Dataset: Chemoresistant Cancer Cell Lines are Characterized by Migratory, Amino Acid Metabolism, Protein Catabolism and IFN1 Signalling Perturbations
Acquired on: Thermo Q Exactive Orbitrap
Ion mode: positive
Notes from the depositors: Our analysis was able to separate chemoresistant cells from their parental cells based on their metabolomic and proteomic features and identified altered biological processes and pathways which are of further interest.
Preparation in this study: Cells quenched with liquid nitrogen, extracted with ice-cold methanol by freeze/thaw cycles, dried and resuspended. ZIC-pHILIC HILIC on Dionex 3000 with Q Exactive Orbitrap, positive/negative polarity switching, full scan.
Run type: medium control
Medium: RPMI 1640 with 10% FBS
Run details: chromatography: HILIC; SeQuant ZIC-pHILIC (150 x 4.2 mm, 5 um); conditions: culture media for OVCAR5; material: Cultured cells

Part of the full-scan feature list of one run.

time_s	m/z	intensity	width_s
600	130.0338	2.2e6	10
600	130.0633	2.0e6	19
600	144.9631	1.8e6	10
600	119.0897	6.6e5	5
600	146.9332	5.1e5	8
601	130.0584	2.8e6	19
601	172.0797	9.6e5	17
603	130.0398	2.8e6	26
603	276.7277	1.4e6	18
603	186.1239	8.7e5	28
603	702.4966	7.3e5	9
603	539.1603	7.1e5	6
604	87.0998	2.2e6	11
604	147.0764	2.1e6	26
604	130.0887	1.2e6	21
605	144.9592	1.2e6	6
605	215.0942	5.0e5	7
606	239.1057	9.5e5	25
607	130.0679	2.7e6	14
607	130.0350	2.4e6	5
607	205.1183	2.1e6	14
607	144.9666	1.9e6	19
607	159.0651	1.3e6	16
608	195.1225	6.7e5	26
609	105.9568	5.5e5	11
610	132.0642	3.1e6	5
611	303.0562	2.3e6	27
611	334.0932	8.8e5	29
613	312.1111	1.8e6	33
613	237.0482	1.6e6	11
614	346.0919	1.1e6	7
614	504.3278	1.1e6	19
615	454.1530	2.8e6	15
615	144.9628	2.3e6	8
615	476.1352	1.6e6	19
615	258.1084	1.1e6	13
615	557.1781	9.9e5	12
615	395.2153	9.4e5	8
616	92.1104	3.3e6	19
616	455.2049	3.1e6	10
616	456.1503	1.5e6	19
616	187.0717	8.2e5	6
617	475.1355	1.5e6	12
617	132.8733	1.3e6	14
618	138.1158	2.0e6	14
618	455.1537	1.7e6	12
618	131.3374	1.4e6	18
618	359.2727	6.3e5	7
619	453.1532	2.5e6	13
619	584.4376	2.3e6	25
619	701.4917	1.9e6	22
619	268.1619	1.3e6	16
620	144.9998	2.1e6	7
621	405.8065	2.0e6	20
621	810.6049	9.7e5	9
621	92.0583	7.5e5	57
623	144.9668	1.5e6	17
623	85.0522	1.1e6	17
624	452.1002	1.5e6	34
624	340.2813	7.2e5	5
625	585.4415	9.5e5	21
625	103.9588	7.6e5	7
626	130.0128	1.5e6	5
626	130.0900	1.2e6	11
627	147.0763	2.4e6	16
627	130.0367	2.4e6	7
627	231.0739	1.3e6	19
627	321.0061	7.0e5	9
627	539.1593	6.5e5	8
628	131.0475	1.9e6	20
628	236.0728	7.2e5	8
628	140.0681	7.0e5	15
628	148.0608	6.5e5	13
629	144.9702	2.6e6	16
629	192.0655	1.5e6	19
629	813.2174	1.0e6	8
629	263.1491	5.9e5	7
629	144.9336	5.5e5	4
629	410.1166	1.6e6	9
629	123.0552	9.5e5	9
629	235.9256	9.0e5	14
629	145.0291	9.0e5	15
630	186.1240	6.9e5	15
630	210.8987	5.4e5	5
631	323.8504	1.4e6	20
631	327.8469	9.1e5	15
631	585.4402	7.7e5	13
631	600.4050	6.6e5	8
632	130.0418	3.3e6	20
632	130.0668	3.2e6	11
632	139.0978	2.4e6	19
632	194.0847	2.2e6	21
632	130.0111	1.6e6	9
632	193.0584	1.2e6	21
632	391.2836	8.0e5	20
632	454.0975	7.7e5	5
632	195.1222	7.3e5	9
632	104.9590	6.4e5	17
632	282.0779	5.5e5	5
632	105.9568	4.9e5	6
